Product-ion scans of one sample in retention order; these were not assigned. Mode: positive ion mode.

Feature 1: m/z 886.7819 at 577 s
88.0804 (1), 88.1135 (13), 184.0748 (4), 547.4641 (1), 551.5079 (1), 573.4807 (1), 575.5049 (3), 589.4814 (1), 599.5036 (2), 601.5121 (1), 603.5496 (1), 785.5775 (1), 785.5928 (1), 799.6568 (1), 869.7127 (1), 886.7737 (100)

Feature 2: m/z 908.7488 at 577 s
59.0612 (1), 59.0658 (1), 184.0737 (1), 275.1907 (1), 284.2652 (1), 311.2944 (1), 355.0719 (1), 356.0760 (1), 429.0892 (1), 431.0966 (1), 453.3543 (1), 611.4530 (1), 635.5350 (1), 783.3066 (1), 807.5660 (5), 807.5953 (2), 821.6095 (1), 823.6823 (4), 833.5247 (1), 837.6696 (1), 848.6757 (1), 849.6669 (1), 891.7089 (3), 891.7691 (1), 895.6624 (2), 895.7098 (1), 905.8394 (1), 908.7469 (100)

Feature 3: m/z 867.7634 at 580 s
311.2561 (9), 337.2725 (7), 521.4589 (19), 522.4592 (28), 545.4589 (15), 546.4611 (29), 547.4698 (49), 548.4750 (76), 568.4443 (14), 569.4537 (32), 570.4594 (72), 571.4719 (10), 572.4727 (18), 573.4886 (9), 574.4886 (20), 594.4559 (7), 595.4713 (16), 596.4691 (45), 598.4927 (18), 599.5017 (43), 600.5073 (100), 602.5174 (13), 621.4932 (7), 622.4919 (17), 624.5076 (13), 626.5223 (7), 832.6806 (8), 850.6981 (96)

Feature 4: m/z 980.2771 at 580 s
221.0846 (4), 281.0519 (7), 291.2317 (2), 295.1068 (2), 341.0179 (4), 355.0683 (7), 369.1182 (1), 400.9856 (1), 415.0336 (3), 429.0878 (13), 503.1058 (7), 595.4737 (1), 655.4913 (2), 810.6632 (1), 822.6551 (1), 898.6894 (1), 945.7466 (1), 963.2602 (1), 963.7234 (20), 977.1506 (1), 980.2746 (100)

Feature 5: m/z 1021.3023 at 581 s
59.0644 (4), 184.0721 (3), 693.4868 (1), 936.7377 (1), 1021.2967 (100)

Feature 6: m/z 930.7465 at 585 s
293.2223 (1), 585.4843 (12), 597.4852 (2), 599.5061 (1), 609.4664 (2), 627.5244 (1), 631.5215 (2), 633.4923 (3), 633.5425 (1), 647.5068 (2), 651.5335 (1), 657.4607 (1), 671.5006 (2), 833.5370 (1), 848.6785 (13), 848.7178 (1), 865.5787 (4), 870.5957 (1), 872.6864 (1), 872.7255 (1), 895.7017 (1), 895.7637 (1), 912.8093 (2), 913.7024 (1), 913.7698 (1), 924.7161 (1), 927.7230 (2), 930.7520 (100)

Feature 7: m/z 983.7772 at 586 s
59.0659 (1), 184.0711 (7), 284.0520 (1), 357.0630 (1), 429.0904 (1), 505.1105 (1), 635.5002 (1), 637.5104 (1), 685.5300 (1), 685.5764 (1), 699.5845 (2), 724.5544 (1), 898.6959 (17), 923.6221 (1), 923.6722 (4), 925.6945 (2), 925.7328 (1), 966.7205 (3), 983.7826 (100)

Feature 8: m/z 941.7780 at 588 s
88.1126 (8), 89.1179 (1), 183.0643 (4), 184.0733 (4), 311.2457 (1), 573.4838 (1), 578.5250 (2), 579.5199 (2), 580.5272 (1), 596.5333 (1), 602.5302 (1), 603.5209 (1), 621.5089 (2), 623.5015 (1), 624.4938 (1), 641.5244 (1), 652.5336 (1), 685.5714 (2), 810.5712 (1), 810.6031 (1), 873.6850 (1), 875.7079 (1), 881.6987 (1), 881.7273 (1), 924.7236 (1), 924.7834 (2), 938.8793 (1), 941.7864 (100)

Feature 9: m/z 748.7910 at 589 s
88.1129 (44), 143.1509 (6), 184.0725 (69), 198.0880 (14), 364.2573 (32), 385.2722 (100), 451.4004 (7), 477.4253 (14), 479.4364 (16), 508.2773 (16), 508.2932 (5), 607.4936 (15), 607.5189 (19), 607.5602 (16), 716.6256 (6), 731.7629 (64), 746.1953 (12)

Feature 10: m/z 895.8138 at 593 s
337.2730 (5), 547.4680 (12), 548.4756 (17), 549.4825 (11), 550.4882 (13), 573.4863 (16), 574.4888 (28), 575.5015 (6), 576.5053 (13), 595.4672 (13), 596.4743 (24), 597.4867 (45), 598.4899 (84), 599.5010 (29), 600.5052 (57), 601.5164 (12), 602.5184 (22), 622.4894 (8), 623.4992 (14), 624.5049 (30), 626.5219 (6), 650.5190 (10), 860.7147 (10), 878.7296 (100), 892.8938 (5)

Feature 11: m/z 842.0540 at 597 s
88.1115 (57), 184.0663 (99), 184.0738 (66), 750.7050 (100), 768.6814 (34)

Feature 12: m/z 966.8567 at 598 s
88.1142 (62), 102.1290 (100), 103.1318 (22), 573.4847 (7), 865.6994 (9)

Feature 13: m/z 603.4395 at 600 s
88.1132 (3), 109.1048 (1), 135.1166 (1), 147.1212 (1), 149.1339 (2), 161.1333 (1), 163.1473 (1), 169.0822 (1), 197.0797 (24), 215.1707 (2), 219.1134 (1), 225.1152 (1), 235.1003 (1), 237.1048 (1), 262.2538 (4), 263.2596 (2), 305.1849 (1), 351.2864 (4), 407.3685 (2), 507.3587 (2), 585.4485 (2), 603.4342 (100)

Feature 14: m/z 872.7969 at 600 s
571.4696 (6), 572.4745 (24), 573.4837 (62), 574.4902 (72), 575.4959 (100), 576.5057 (37), 577.5084 (41), 597.4867 (7), 598.4905 (25), 599.4971 (46), 600.5052 (31), 601.5121 (61), 602.5211 (16), 603.5248 (20), 837.7231 (12), 855.7318 (86), 869.9670 (5)

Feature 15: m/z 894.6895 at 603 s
293.2263 (6), 311.2383 (13), 313.2728 (4), 549.4861 (100), 595.4698 (4), 621.4865 (34), 623.5015 (37), 649.5163 (4), 877.7253 (20)

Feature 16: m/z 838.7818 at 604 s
88.1135 (22), 184.0771 (13), 493.4585 (40), 551.5054 (5), 556.4318 (2), 564.4965 (3), 579.4365 (3), 579.4716 (2), 581.4788 (7), 595.4720 (2), 595.5008 (4), 609.5236 (13), 653.5536 (5), 655.6129 (23), 761.4988 (11), 773.5190 (4), 778.6062 (3), 779.5815 (5), 779.6153 (21), 780.5358 (3), 791.5397 (6), 821.6960 (9), 836.0376 (4), 838.7724 (100)

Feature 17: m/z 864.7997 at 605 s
88.1134 (33), 197.0825 (2), 519.4724 (4), 551.5032 (2), 847.7145 (1), 864.7902 (100)

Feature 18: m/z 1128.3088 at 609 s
147.0602 (1), 184.0723 (1), 207.0348 (1), 221.0856 (4), 281.0507 (4), 295.1017 (1), 326.9535 (1), 341.0200 (3), 355.0700 (11), 369.1189 (1), 415.0363 (1), 429.0879 (12), 489.0585 (1), 503.1027 (3), 503.1227 (1), 577.1349 (1), 1111.2710 (1), 1111.3134 (1), 1128.3116 (100)

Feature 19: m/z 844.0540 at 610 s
184.0732 (100), 509.4651 (8), 627.5038 (28), 825.8121 (37)

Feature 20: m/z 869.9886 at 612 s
88.1134 (34), 161.1229 (8), 263.2594 (43), 284.2614 (20), 491.4526 (26), 523.4739 (41), 524.4752 (41), 613.6158 (7), 615.6120 (30), 627.5286 (22), 708.6136 (63), 782.5330 (25), 782.5753 (100), 852.7183 (61)

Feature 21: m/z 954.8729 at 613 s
74.0983 (21), 83.0870 (4), 88.1132 (5), 100.1128 (51), 609.5216 (100), 635.5490 (8), 672.5112 (4), 695.4941 (5), 937.7541 (13), 937.7816 (7), 951.7056 (4), 951.7665 (6)

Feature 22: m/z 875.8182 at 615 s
575.5018 (60), 576.5050 (100), 577.5168 (39), 578.5200 (66), 601.5172 (35), 602.5207 (69), 603.5326 (15), 604.5357 (34), 858.7593 (24)

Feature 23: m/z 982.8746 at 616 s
100.1137 (1), 102.1288 (20), 982.8705 (100)

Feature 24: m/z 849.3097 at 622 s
549.4868 (26), 550.4907 (20), 551.5016 (59), 552.5052 (41), 575.5012 (100), 576.5049 (68), 577.5168 (25), 578.5208 (21)

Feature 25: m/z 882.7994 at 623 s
311.2401 (6), 312.2428 (4), 535.5081 (44), 536.5112 (100), 537.5146 (80), 575.5026 (5), 577.5155 (6), 583.5036 (6), 585.5266 (4), 601.5161 (7), 609.5136 (6), 610.5239 (14), 611.5279 (24), 622.4888 (6), 623.4935 (11), 865.7537 (42)

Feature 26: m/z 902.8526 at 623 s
601.5170 (42), 602.5198 (92), 603.5236 (100), 604.5353 (60), 605.5381 (63), 867.7708 (6), 885.7777 (43), 899.9177 (5)

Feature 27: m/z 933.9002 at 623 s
88.1135 (8), 102.1287 (100), 103.1314 (13), 586.5234 (8), 587.5338 (11), 588.5403 (21), 602.5242 (9), 603.5286 (11), 604.5398 (7), 605.5377 (4), 611.5376 (5), 635.5366 (6), 902.8106 (5), 916.7864 (15)

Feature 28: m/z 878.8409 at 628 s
576.5042 (6), 577.5176 (37), 578.5222 (98), 579.5253 (100), 581.5380 (5), 603.5347 (15), 604.5380 (51), 605.5411 (60), 861.7773 (8)

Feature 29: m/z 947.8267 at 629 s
88.1137 (100), 89.1166 (9), 102.1288 (14)

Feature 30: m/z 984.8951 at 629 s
88.1135 (2), 100.1138 (2), 102.1290 (11), 604.5396 (1), 637.5536 (2), 638.5546 (1), 639.5678 (3), 967.8004 (1), 981.7584 (1), 984.8873 (100)

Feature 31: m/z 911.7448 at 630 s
102.1280 (4), 103.1317 (2), 561.5244 (2), 562.5275 (9), 563.5307 (13), 564.5375 (12), 565.5443 (4), 566.5421 (3), 611.5280 (3), 612.5227 (3), 612.5494 (2), 613.5359 (5), 614.5462 (4), 629.5526 (1), 650.5203 (3), 651.5244 (6), 652.5264 (3), 653.5336 (1), 810.5830 (2), 829.7191 (28), 893.7981 (2), 894.7867 (21), 911.7470 (100)

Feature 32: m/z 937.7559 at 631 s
102.1286 (12), 103.1319 (4), 855.7368 (55), 937.7565 (100)

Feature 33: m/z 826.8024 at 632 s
551.5021 (27), 552.5060 (88), 553.5082 (100)

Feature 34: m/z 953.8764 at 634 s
313.2524 (10), 314.2555 (5), 339.2892 (5), 577.5156 (6), 578.5192 (11), 603.5345 (8), 604.5356 (15), 605.5462 (34), 606.5513 (62), 625.5218 (5), 626.5204 (12), 630.5526 (5), 631.5651 (6), 632.5657 (13), 651.5283 (33), 652.5344 (67), 653.5468 (40), 654.5497 (78), 656.5704 (8), 679.5694 (7), 680.5705 (17), 918.7985 (5), 936.8084 (100), 950.7964 (4)

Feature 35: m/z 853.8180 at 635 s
551.5002 (16), 552.5048 (39), 553.5096 (48), 554.5118 (37), 577.5172 (9), 578.5209 (50), 579.5256 (100), 580.5301 (89), 581.5386 (5), 582.5442 (5)

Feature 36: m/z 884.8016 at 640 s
313.2545 (6), 537.5249 (88), 563.5403 (9), 611.5394 (49), 625.5190 (22), 867.7798 (43), 884.7974 (100)

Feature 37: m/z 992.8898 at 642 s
100.1134 (4), 102.1292 (1), 645.5843 (1), 647.5793 (1), 691.5703 (1), 693.5935 (2), 907.7726 (11), 910.7911 (8), 932.7227 (1), 934.7806 (2), 934.8045 (1), 957.9122 (1), 975.7975 (1), 975.8594 (1), 984.8152 (1), 989.6513 (1), 992.8921 (100)

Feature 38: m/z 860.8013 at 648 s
537.5222 (16), 559.5188 (4), 561.5238 (28), 563.5359 (54), 565.5538 (15), 573.4985 (5), 575.5012 (7), 577.5164 (3), 587.5394 (61), 589.5539 (9), 601.5219 (14), 603.5359 (7), 759.5712 (4), 843.7806 (21), 860.7988 (100)

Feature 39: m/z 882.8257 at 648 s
369.3457 (1), 537.5099 (1), 537.5276 (3), 551.4990 (1), 552.5158 (1), 553.5112 (1), 577.5013 (1), 577.5236 (4), 578.5062 (1), 578.5278 (3), 579.5309 (12), 580.5292 (15), 581.5359 (16), 582.5464 (10), 583.5463 (6), 594.5617 (1), 599.4931 (1), 605.5540 (4), 606.5626 (3), 607.5599 (7), 608.5615 (12), 609.5667 (10), 865.7797 (1), 882.8224 (100)

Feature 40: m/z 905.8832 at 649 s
575.5023 (9), 576.5052 (15), 577.5167 (12), 578.5206 (21), 603.5322 (58), 604.5356 (87), 605.5472 (73), 606.5501 (100), 607.5651 (15), 608.5664 (29), 631.5641 (15), 632.5673 (32), 634.5817 (5), 888.8058 (12), 902.9316 (5)

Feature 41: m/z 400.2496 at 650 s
88.1131 (100), 102.1303 (5), 271.1540 (26), 383.2718 (9), 383.2871 (4), 400.2458 (30)

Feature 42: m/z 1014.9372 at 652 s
88.1137 (1), 100.1136 (2), 102.1279 (12), 166.0853 (1), 579.5306 (4), 639.5615 (3), 639.5880 (4), 658.5142 (1), 667.5923 (8), 667.6238 (2), 668.5894 (1), 668.6059 (1), 669.6071 (2), 669.6329 (1), 856.7869 (1), 866.8284 (3), 871.7703 (18), 872.7455 (1), 872.7808 (7), 877.5797 (1), 954.8577 (1), 955.7214 (1), 996.9554 (1), 997.8353 (4), 997.8622 (2), 998.0040 (7), 1011.6677 (2), 1014.9326 (100)

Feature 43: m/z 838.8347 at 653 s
537.5198 (11), 538.5244 (35), 539.5265 (30), 552.5038 (4), 553.5057 (4), 563.5368 (24), 564.5405 (82), 565.5443 (100), 578.5192 (11), 579.5230 (13), 821.7755 (24)

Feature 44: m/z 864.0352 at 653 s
563.5377 (43), 564.5413 (88), 577.5179 (9), 578.5188 (19), 589.5522 (41), 590.5566 (100), 604.5350 (7), 846.7954 (26)

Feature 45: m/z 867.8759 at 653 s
579.5312 (73), 580.5350 (100)

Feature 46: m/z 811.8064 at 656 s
184.0734 (15), 537.5225 (48), 538.5270 (100), 551.5055 (6), 552.5035 (13), 566.5582 (6), 794.7695 (15)

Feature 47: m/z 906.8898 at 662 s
521.4544 (6), 549.4840 (11), 577.5171 (55), 579.5320 (9), 605.5481 (100), 607.5643 (90), 633.5795 (63), 635.5961 (22), 661.6126 (7)

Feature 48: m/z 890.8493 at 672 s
561.5233 (11), 563.5370 (5), 565.5524 (7), 575.5037 (7), 589.5534 (18), 591.5678 (36), 593.5822 (78), 603.5245 (11), 617.5848 (43), 619.6009 (6), 631.5592 (5), 873.8240 (10), 890.8441 (100)

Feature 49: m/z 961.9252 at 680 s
548.4741 (4), 575.5009 (56), 576.5038 (80), 603.5315 (5), 604.5357 (8), 660.5961 (7), 661.6105 (11), 662.6140 (26), 663.6250 (39), 664.6294 (100), 687.6257 (27), 688.6280 (74), 689.6400 (12), 690.6448 (31), 944.8613 (6)

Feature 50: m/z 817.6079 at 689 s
124.9969 (1), 184.0727 (14), 185.0721 (2), 185.0811 (1), 186.0755 (2), 600.5096 (1), 757.5491 (2), 758.5119 (3), 759.5484 (1), 759.5808 (3), 817.6100 (100)

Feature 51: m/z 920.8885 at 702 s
537.5234 (7), 563.5382 (15), 565.5563 (5), 575.5037 (5), 591.5698 (13), 593.5870 (14), 605.5497 (5), 619.6003 (22), 621.6173 (45), 633.5810 (5), 635.5934 (5), 647.6324 (99), 661.6133 (7), 675.6685 (4), 835.6669 (11), 838.6808 (6), 903.8718 (19), 920.8967 (100)

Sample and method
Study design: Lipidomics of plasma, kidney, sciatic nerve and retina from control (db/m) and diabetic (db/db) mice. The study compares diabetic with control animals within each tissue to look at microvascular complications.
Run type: pooled QC
Dataset: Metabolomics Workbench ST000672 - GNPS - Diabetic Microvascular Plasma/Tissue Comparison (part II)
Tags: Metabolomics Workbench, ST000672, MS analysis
